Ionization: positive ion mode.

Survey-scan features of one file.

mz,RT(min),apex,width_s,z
253.872,18.02,3.4e1,12,-
301.879,18.04,6.9e1,17,-
261.871,18.06,4.2e1,7,-
302.871,18.07,8.0e1,17,-
257.869,18.11,4.6e1,15,-
256.868,18.11,3.7e1,7,-
298.871,18.16,4.3e1,9,-
304.875,18.21,4.7e1,9,-
302.873,18.26,4.3e1,7,-
139.996,18.31,3.7e1,9,-
130.973,18.36,4.9e1,7,-
302.876,18.43,3.5e1,13,-
139.996,18.48,4.0e1,6,-
114.973,18.55,3.8e1,6,-
141.005,18.79,6.8e1,31,-
182.976,18.82,3.7e1,20,-
139.995,18.96,4.0e1,29,-
158.973,18.98,7.0e1,10,-
141.006,19.13,5.8e1,13,-
186.976,19.33,7.8e1,18,-
